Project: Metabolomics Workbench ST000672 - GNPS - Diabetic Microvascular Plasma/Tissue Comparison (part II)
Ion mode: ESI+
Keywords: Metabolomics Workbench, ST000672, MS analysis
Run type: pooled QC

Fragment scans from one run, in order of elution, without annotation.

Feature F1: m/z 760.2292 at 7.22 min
760.2278 54
595.0113 4
581.0302 5
534.9711 6
520.9548 23
506.9779 9
460.9525 8
429.0909 9
355.0711 12
184.0740 100

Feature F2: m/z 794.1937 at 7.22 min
794.1898 100
653.5571 19
614.9974 8
582.9540 20
581.9576 8
522.9540 24
448.9689 12
446.9688 5
314.9879 5
184.0737 46

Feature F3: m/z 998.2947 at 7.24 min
998.2851 100
981.6165 6
981.5790 9
963.2351 7
503.0999 6
445.1200 9
429.0862 9
371.1012 11
355.0693 17
281.0497 6

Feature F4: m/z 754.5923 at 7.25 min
613.5554 100
394.2997 8
393.2971 13
392.2944 9
363.2806 15
362.2778 23
361.2732 12

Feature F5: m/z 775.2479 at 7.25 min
775.2509 100
581.9532 10
446.1220 11
445.1217 9
372.1024 20
371.1026 17
356.0734 15
355.0692 17
341.0184 9
184.0736 45

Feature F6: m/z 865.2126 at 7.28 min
865.2175 100
807.5782 10
778.5713 17
655.9435 60
654.9474 11
641.9598 57
637.5573 17
595.9431 24
581.9244 11
184.0737 19

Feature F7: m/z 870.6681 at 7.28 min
870.6672 23
812.6176 100
184.0742 11

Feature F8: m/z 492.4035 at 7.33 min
492.4061 54
475.3001 19
475.2819 8
363.1701 34
326.9753 6
307.1218 8
251.0540 7
102.1294 100
100.1135 6
60.0843 5

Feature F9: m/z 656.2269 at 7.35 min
656.2217 94
475.0063 21
461.0250 36
447.0501 27
401.0182 28
400.9877 44
386.9668 100
372.9912 37
326.9659 30
312.9848 29

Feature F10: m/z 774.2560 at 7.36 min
774.2516 100
519.1389 9
445.1208 45
429.0889 31
371.1021 74
355.0708 67
341.0185 26
297.0824 10
281.0520 20
266.9993 12

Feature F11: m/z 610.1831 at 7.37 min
610.1862 100
577.1248 4
415.0385 6
400.9864 11
355.0717 81
326.9662 4
281.0522 18
267.0000 17
221.0851 15
147.0659 3

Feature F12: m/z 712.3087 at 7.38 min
712.3022 81
593.1774 34
533.1118 15
491.0711 15
489.0560 100
460.9551 37
446.9746 38
400.9878 76
326.9677 9
268.9809 9

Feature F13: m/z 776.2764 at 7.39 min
447.1184 70
445.1237 36
431.0882 47
373.1003 97
372.1041 54
371.1038 100
357.0711 93
356.0713 46
355.0698 95
341.0217 32

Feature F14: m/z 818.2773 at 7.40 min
760.5784 84
759.5339 44
608.9914 37
595.0087 58
522.9607 27
520.9515 100
506.9787 18
460.9522 23
326.9699 19
184.0746 21

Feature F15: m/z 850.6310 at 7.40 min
850.6276 100
792.6313 2
791.5244 3
763.6063 51
762.6024 10
520.9485 2
184.0735 14

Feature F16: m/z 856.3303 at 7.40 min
856.3392 73
798.6361 100
798.6070 35
797.6312 47
797.5093 82
797.4918 20
784.5763 27
673.5173 38
521.9579 22
184.0753 47

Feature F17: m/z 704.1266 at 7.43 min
552.9947 66
520.9532 79
506.9758 49
460.9525 100
446.9736 98
446.9393 32
386.9683 92
372.9913 57
326.9630 32
312.9913 41

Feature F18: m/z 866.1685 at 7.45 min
866.1802 100
784.5797 8
700.9534 7
686.9860 11
654.9387 37
640.9331 8
594.9380 17
520.9539 21
446.9720 7
386.9717 10

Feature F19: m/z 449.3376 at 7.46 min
449.3365 100
386.9619 6
326.9587 2
59.0636 55

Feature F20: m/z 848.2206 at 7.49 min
848.2215 63
810.5983 9
790.6191 100
789.6201 58
640.9575 8
386.9701 26
326.9633 12
312.9871 18
252.9833 10
184.0733 19

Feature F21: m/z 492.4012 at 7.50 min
475.3002 25
419.2317 20
363.1741 22
307.1140 11
251.0567 11
251.0421 5
102.1292 100
60.0840 5

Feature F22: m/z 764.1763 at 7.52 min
764.1818 39
643.0384 5
579.5350 18
568.9785 5
522.9551 10
462.9520 4
388.9676 4
186.0775 6
185.0771 23
184.0730 100

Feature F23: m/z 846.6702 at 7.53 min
846.6655 22
788.6163 100
184.0735 12

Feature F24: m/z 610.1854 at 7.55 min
610.1830 48
577.1268 13
489.0561 13
415.0376 24
400.9848 26
355.0697 100
326.9667 11
281.0511 39
266.9990 27
221.0844 37

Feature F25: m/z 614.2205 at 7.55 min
404.9807 14
359.0669 71
358.0702 48
357.0688 100
356.0714 26
355.0704 20
283.0495 23
268.9973 22
223.0830 19
221.0847 14

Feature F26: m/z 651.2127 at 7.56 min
651.2090 100
649.1163 1
59.0631 22

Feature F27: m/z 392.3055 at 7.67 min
280.1624 6
168.0386 6
167.0349 11
150.0274 50
149.0238 100
71.0875 3

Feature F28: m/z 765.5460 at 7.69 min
765.5465 100
706.5312 7
664.4632 12
580.5393 91
579.5231 7
186.0755 8
185.0745 14
184.0735 28
103.1332 8
102.1286 21

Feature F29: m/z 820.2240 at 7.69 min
820.2228 100
762.6012 18
641.0359 8
580.9600 29
566.9802 13
520.9578 27
506.9766 6
460.9507 9
446.9712 7
386.9716 7

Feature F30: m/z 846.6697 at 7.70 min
788.6175 100
184.0741 14

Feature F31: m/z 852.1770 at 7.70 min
852.1815 100
793.5172 14
448.9713 10
446.9750 8
388.9697 12
386.9714 11
374.9902 10
372.9902 9
314.9840 7
312.9875 11

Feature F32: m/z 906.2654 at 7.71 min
906.2675 100
848.6413 12
821.6332 6
640.9656 13
594.9321 5
460.9581 5
402.9642 7
386.9681 19
326.9699 10
252.9823 9

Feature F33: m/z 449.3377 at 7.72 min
449.3376 100
386.9722 3
366.2234 2
350.3392 4
59.0629 60

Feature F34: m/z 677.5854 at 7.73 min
677.5938 100
579.5365 64
59.0628 21

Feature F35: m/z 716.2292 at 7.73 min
716.2262 100
521.0318 13
507.0473 19
460.9814 31
446.9753 36
432.9958 15
400.9893 18
386.9684 42
372.9916 22
326.9681 13

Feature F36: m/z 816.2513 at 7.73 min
816.2410 23
814.0187 5
810.6105 8
758.5719 26
580.9572 7
326.9641 9
252.9823 6
186.0795 9
185.0778 23
184.0733 100

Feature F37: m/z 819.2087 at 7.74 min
819.2153 100
761.5867 19
760.6002 21
760.5503 18
581.9398 19
521.9692 14
386.9792 16
341.0238 17
312.9841 15
252.9844 16

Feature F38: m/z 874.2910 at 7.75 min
874.2935 100
816.6385 46
815.6328 17
787.6059 26
786.6047 10
594.9407 11
580.9562 24
326.9661 31
268.9760 16
184.0707 13

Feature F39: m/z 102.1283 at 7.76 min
102.1297 100
74.0999 2
60.0846 38
60.0479 40
58.0691 3
57.0735 2

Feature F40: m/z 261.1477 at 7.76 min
201.0652 23
160.0352 24
160.0058 24
159.0321 14
158.9975 33
141.0437 13
141.0030 27
139.9995 27
99.9752 16
98.9757 100

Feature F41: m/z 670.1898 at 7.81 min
670.1899 100
429.0905 29
400.9872 5
355.0688 10
341.0187 22
281.0515 3
266.9982 3
221.0863 5
207.0308 3
147.0643 2

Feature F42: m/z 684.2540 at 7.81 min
489.0528 5
429.0882 100
400.9862 11
355.0710 36
341.0192 66
295.1053 7
281.0495 14
266.9969 10
221.0849 18
207.0336 11

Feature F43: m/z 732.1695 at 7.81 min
732.1704 16
599.1346 3
591.5701 100
581.0377 4
506.9770 4
460.9725 3
446.9770 3
312.9827 3

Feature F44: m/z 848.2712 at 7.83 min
848.2746 100
519.1407 7
445.1222 34
429.0908 24
371.1030 54
355.0717 47
341.0194 19
297.0835 5
281.0526 13
267.0002 8

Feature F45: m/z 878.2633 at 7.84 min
878.2683 100
655.0101 9
594.9402 16
580.9579 25
566.9857 3
520.9593 11
460.9535 4
446.9773 3
386.9691 5
326.9624 3

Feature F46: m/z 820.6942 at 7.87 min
818.0656 8
791.1201 7
762.5967 100
761.6205 36
761.5671 12
637.6385 16
637.6024 7
607.6254 4
429.2487 4
184.0728 33

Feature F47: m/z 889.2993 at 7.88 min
889.2955 100
802.6438 10
802.5994 3
788.6074 11
610.0010 4
594.9271 2
581.9672 2
521.9604 3
184.0755 2
59.0642 5

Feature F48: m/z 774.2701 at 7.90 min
774.2694 100
609.0577 8
535.0054 14
521.0270 18
475.0025 10
460.9512 56
446.9739 34
400.9860 12
386.9712 23
184.0729 16

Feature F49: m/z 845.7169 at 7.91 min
787.6727 60
787.6162 100
786.6089 7
786.5518 17
762.5827 3
758.5710 55
662.5366 3
617.5861 10
520.9597 7
184.0735 33

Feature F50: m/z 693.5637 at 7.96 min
693.5610 100
633.4793 15
577.4595 1
573.4697 1
437.3292 1
409.2859 1
377.2329 3
321.2111 10
295.1958 3

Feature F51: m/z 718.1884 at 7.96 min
718.1819 100
657.9274 15
617.5079 55
463.0117 11
386.9746 12
372.9865 10
341.0247 13
327.0366 22
299.0068 15
184.0740 15

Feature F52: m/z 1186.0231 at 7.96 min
1186.0198 38
617.5125 100
591.4963 43

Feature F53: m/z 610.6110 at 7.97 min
575.5056 44
401.0093 8
356.0785 7
355.0750 100
340.2971 9
326.9642 9
281.0476 26
266.9985 16
221.0867 24
73.0493 7

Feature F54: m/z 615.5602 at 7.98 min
615.5681 34
598.5369 7
580.5314 100
578.5248 7
342.2990 10
341.2979 12
340.2972 13
316.2844 6
315.2831 13
314.2774 13

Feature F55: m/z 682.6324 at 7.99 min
682.6320 100
665.4636 34
664.6018 3
609.3950 9
608.3981 5
553.3518 5
552.3386 4
497.2613 3
88.1137 49
88.0800 5

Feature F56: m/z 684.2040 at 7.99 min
684.2034 100
429.0901 91
400.9857 11
355.0717 46
341.0187 53
281.0526 15
267.0005 12
221.0856 21
207.0333 13
147.0661 7

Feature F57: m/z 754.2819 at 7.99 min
754.2866 100
724.0739 1
694.5278 2
617.5353 1
475.0172 1
460.9617 2
446.9290 1
252.9877 2
88.1140 36
88.0795 2

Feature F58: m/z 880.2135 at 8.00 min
880.2244 100
640.9592 5
626.9835 5
594.9357 13
580.9567 23
520.9506 9
460.9521 7
446.9757 8
386.9706 10
312.9844 5

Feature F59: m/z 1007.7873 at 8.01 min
1007.7882 47
617.5134 100
413.2687 68

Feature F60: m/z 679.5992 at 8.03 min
679.5989 100
662.4423 1
661.5961 1
619.5038 2
602.6052 1
581.5433 1
369.3457 1
341.3069 2
59.0627 26

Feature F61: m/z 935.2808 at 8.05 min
935.2922 100
848.6490 10
655.9446 7
640.9562 5
595.9335 7
594.9440 5
387.9747 7
386.9710 8
327.9722 6
326.9671 9

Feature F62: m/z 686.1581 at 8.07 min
431.0879 100
430.0915 42
429.0897 55
357.0692 41
356.0719 20
355.0708 33
343.0168 52
342.0197 31
341.0187 46
221.0845 23

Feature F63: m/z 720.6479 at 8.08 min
720.6470 78
660.4970 7
605.5354 5
579.5347 100
376.2359 3
375.2188 3
321.2121 3
184.0730 5
100.1132 18

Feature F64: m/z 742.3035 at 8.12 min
742.2925 100
549.0602 11
535.0786 15
475.0075 37
463.0453 9
461.0277 35
460.9846 9
401.0209 10
400.9865 23
386.9690 39

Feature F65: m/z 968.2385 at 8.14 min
968.2263 100
714.9415 4
520.9547 6
506.9780 5
460.9530 5
446.9745 11
432.9952 5
386.9710 12
372.9910 7
312.9889 7

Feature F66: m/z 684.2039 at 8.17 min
684.2043 100
429.0905 33
400.9872 3
355.0710 15
341.0194 23
281.0526 4
267.0002 3
221.0843 6
207.0330 3
147.0664 2

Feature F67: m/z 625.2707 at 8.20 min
608.2083 44
370.1238 49
369.1238 31
296.1045 57
295.1041 54
282.0527 22
281.0528 29
222.0852 62
221.0853 100
207.0326 40

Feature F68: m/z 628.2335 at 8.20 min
628.2308 100
611.2018 19
467.4171 17
439.3766 20
411.3494 51
383.3194 25
297.0960 20
295.1097 19
223.0805 24
221.0822 14

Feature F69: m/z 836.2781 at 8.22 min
777.5982 100
776.5946 35
653.6056 57
652.6010 31
583.0342 28
522.9479 36
462.9530 37
448.9733 33
446.9696 31
386.9699 32

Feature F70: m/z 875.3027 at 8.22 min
875.2902 100
817.6581 8
788.6175 25
787.5964 5
638.0166 4
581.9816 5
535.9771 5
327.9661 4
184.0754 7
59.0625 4

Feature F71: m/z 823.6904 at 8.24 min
764.5933 100
640.6006 54

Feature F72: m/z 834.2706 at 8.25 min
693.6157 44
581.0286 48
534.9844 46
520.9574 64
506.9749 50
460.9536 78
446.9716 58
386.9670 62
312.9884 48
184.0735 100

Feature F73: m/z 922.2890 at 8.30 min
922.2927 100
519.1385 4
503.1071 2
445.1214 15
429.0888 12
371.1035 24
355.0723 22
341.0192 8
281.0526 5
267.0036 3

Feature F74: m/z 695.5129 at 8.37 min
695.5161 100
693.3206 1
635.4954 37
580.5409 24
408.2671 1
379.2553 4
369.2352 1
351.2192 2
323.2272 20
295.1950 12

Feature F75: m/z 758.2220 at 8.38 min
758.2216 100
503.1089 20
429.0888 14
415.0371 9
355.0709 9
341.0190 14
281.0520 28
221.0847 6
184.0733 5
147.0656 3

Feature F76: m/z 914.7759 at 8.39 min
914.7839 100
827.6453 3
813.6861 3
813.6365 3
794.4909 3
731.5894 3
617.0193 22
616.5192 63
579.5412 4
88.1130 3

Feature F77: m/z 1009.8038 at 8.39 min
1009.8068 65
619.5283 82
413.2677 100

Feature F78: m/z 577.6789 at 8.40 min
560.3934 100
166.0921 36
121.1010 21

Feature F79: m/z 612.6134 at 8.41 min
604.5533 20
595.5215 5
594.5815 5
579.5405 10
577.5239 100
357.0678 6
355.0710 12
339.2898 64
313.2778 45
264.2683 13

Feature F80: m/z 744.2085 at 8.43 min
744.2040 100
684.4932 6
503.1093 12
429.0829 14
416.0503 5
415.0711 5
371.1085 5
355.0687 9
341.0155 5
281.0501 25

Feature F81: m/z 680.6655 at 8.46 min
680.6686 41
663.4557 100
607.3937 28
551.3266 22
495.2645 19
439.2078 6
59.0628 4

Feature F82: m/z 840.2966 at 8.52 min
840.2985 100
782.5665 1
781.6196 1
780.6100 1
657.6299 1
656.6160 1
184.0726 1
100.1127 14
83.0870 1

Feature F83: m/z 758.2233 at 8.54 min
758.2200 100
503.1070 83
429.0886 63
415.0368 38
355.0704 42
341.0181 40
281.0514 67
221.0850 27
207.0330 15
147.0662 15

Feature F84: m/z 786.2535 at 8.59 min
786.2529 100
645.6198 2
184.0738 35

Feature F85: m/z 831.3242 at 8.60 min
824.6688 9
823.6667 12
712.2114 8
640.6104 9
460.9549 11
387.9659 8
386.9789 8
184.0708 17
89.1180 11
88.1136 100

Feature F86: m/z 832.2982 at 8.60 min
832.2996 100
773.5087 7
489.0610 5
386.9684 7
341.0141 6
327.0023 4
326.9687 6
281.0457 4
184.0699 5
88.1134 13

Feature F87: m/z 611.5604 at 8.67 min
593.5486 100
413.2651 6
356.0717 5
341.3051 5
327.2954 9
267.0026 5
221.0849 7

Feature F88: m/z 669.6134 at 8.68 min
651.6486 100
647.5727 9
634.5876 9
633.6416 8
633.6116 6
370.3413 7
368.3868 5
329.2425 11
265.2716 10
59.0629 7

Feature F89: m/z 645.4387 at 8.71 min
645.4435 83
628.5879 3
610.5768 100
609.5764 12
608.5701 5
607.5685 3
344.3174 7
343.3126 12
342.3089 11
341.3029 6

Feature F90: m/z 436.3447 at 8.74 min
436.3389 73
401.2129 9
391.2864 100
294.1460 11
279.1700 13
196.1593 9
167.0328 14
149.0228 91
89.1134 4
71.0903 5

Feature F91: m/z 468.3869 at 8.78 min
468.3873 100
451.3858 12
451.3554 14
451.3409 3
433.3674 6
327.9756 11
283.1733 41
89.0631 14

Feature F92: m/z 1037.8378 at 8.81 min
1037.8365 83
725.5699 5
647.5611 92
413.2674 100

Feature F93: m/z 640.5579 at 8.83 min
623.5651 16
622.6826 12
622.6500 44
622.6326 38
607.5696 100
594.9430 6
580.9485 4
283.2621 16

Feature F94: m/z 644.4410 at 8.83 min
627.5844 4
609.5731 100
608.5712 11
607.5680 4
343.3134 9
342.3103 13
341.3066 7

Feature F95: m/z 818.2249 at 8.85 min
818.2286 100
760.6086 5
760.5682 3
415.0410 9
355.0676 26
341.0193 5
281.0549 8
221.0839 4
185.0754 4
184.0730 22

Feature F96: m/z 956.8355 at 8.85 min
956.8354 100
939.7595 4
663.5204 5
645.0489 34
644.5488 81
637.4737 5
607.5720 4
462.0181 4
446.9662 5
341.3053 4

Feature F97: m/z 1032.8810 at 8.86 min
1032.8796 25
642.6038 20
625.5783 4
607.5662 75
391.2849 100
341.3041 4
279.1591 8
261.1490 3
167.0342 4
149.0231 15

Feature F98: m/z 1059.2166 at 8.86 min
1059.2236 100
747.1088 15
746.6214 10
520.9682 10
461.9540 12
448.9781 6
400.9861 11
387.9765 7
386.9743 8
357.0710 7

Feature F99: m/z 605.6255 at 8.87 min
588.4214 81
587.6034 32
587.5828 32
545.3372 97
335.1811 37
293.2321 46
279.1173 56
215.1344 100
185.1229 36
88.1157 75

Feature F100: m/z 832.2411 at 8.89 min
832.2399 100
577.1262 6
503.1085 11
429.0901 11
415.0380 8
355.0708 48
341.0193 8
281.0521 20
266.9998 5
221.0851 12

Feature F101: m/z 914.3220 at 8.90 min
914.3229 100
879.7430 4
878.7085 1
647.5447 1
599.4952 1
597.4802 1
520.9566 1
100.1131 10
88.1144 1
83.0874 1

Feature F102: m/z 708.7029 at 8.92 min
708.7010 100
690.5576 4
673.6319 3
663.4459 6
648.5515 4
607.3892 3
593.5786 3
411.3447 6
409.3354 3
59.0618 7

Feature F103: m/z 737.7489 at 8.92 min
737.7531 100
720.5226 58
702.5852 13
650.6473 7
632.6323 18
579.5376 20
432.2872 6
431.2894 10
179.0021 5
88.1139 27

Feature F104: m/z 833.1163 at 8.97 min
504.1089 32
503.1079 21
430.0906 28
429.0892 26
356.0713 85
355.0701 100
341.0186 22
282.0523 32
281.0515 51
221.0848 34

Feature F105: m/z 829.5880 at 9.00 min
811.6854 7
770.4882 13
646.4795 11
185.0741 10
184.0731 100

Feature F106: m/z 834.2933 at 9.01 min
505.1063 25
431.0882 21
429.0894 17
357.0688 83
356.0715 62
355.0705 100
283.0496 24
282.0522 21
281.0516 47
221.0848 30

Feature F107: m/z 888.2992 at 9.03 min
888.3096 100
853.7263 80
835.7222 7
828.4346 7
787.5940 7
615.5023 6
601.5351 6
597.4812 9
573.4907 7
74.0974 9

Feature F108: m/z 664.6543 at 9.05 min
664.6594 22
646.6501 100
629.5317 10
628.6415 10
608.3958 7
552.3325 4
496.2651 5
282.2784 5
278.2845 3
264.2698 34

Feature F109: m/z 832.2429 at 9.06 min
832.2398 100
577.1266 2
503.1097 5
429.0890 6
415.0375 4
355.0705 32
341.0187 4
281.0518 11
266.9990 3
221.0846 6

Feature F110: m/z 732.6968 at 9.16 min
732.6982 100
697.5908 1
647.5601 3
591.5717 1
547.3308 2
371.3593 1
370.3492 1
369.3462 1
184.0742 3
88.1131 12

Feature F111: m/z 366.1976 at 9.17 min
366.1964 27
279.0944 100
201.0481 15
88.1131 29

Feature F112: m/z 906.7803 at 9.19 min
615.4993 11
577.5222 15
430.0899 64
429.0899 100
356.0708 37
355.0710 85
342.0199 14
341.0184 38
281.0505 32
221.0848 24

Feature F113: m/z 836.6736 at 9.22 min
836.6790 100
819.6563 7
776.5348 27
675.5930 11
653.6024 7
653.5438 6
621.4899 5
517.4321 9
491.4152 7
184.0734 16

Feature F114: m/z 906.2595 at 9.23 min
906.2611 100
889.2301 3
503.1078 3
429.0900 30
355.0713 21
341.0189 10
295.1049 2
281.0519 8
221.0848 6
207.0325 2

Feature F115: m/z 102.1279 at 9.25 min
102.1300 100
74.0983 5
60.0848 43
60.0483 39
58.0678 7
53.0057 2

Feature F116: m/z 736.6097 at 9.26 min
736.6042 100
719.5757 11
701.5692 41
683.5649 8
603.5381 7
575.5020 9
463.3823 9
439.3729 10
431.2886 14
179.0007 8

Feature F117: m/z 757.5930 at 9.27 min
697.5598 8
697.3615 14
675.5911 100
614.6585 4
184.0744 14

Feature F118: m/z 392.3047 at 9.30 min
280.1623 6
279.1602 3
168.0379 6
167.0341 11
150.0270 51
149.0236 100
71.0876 3
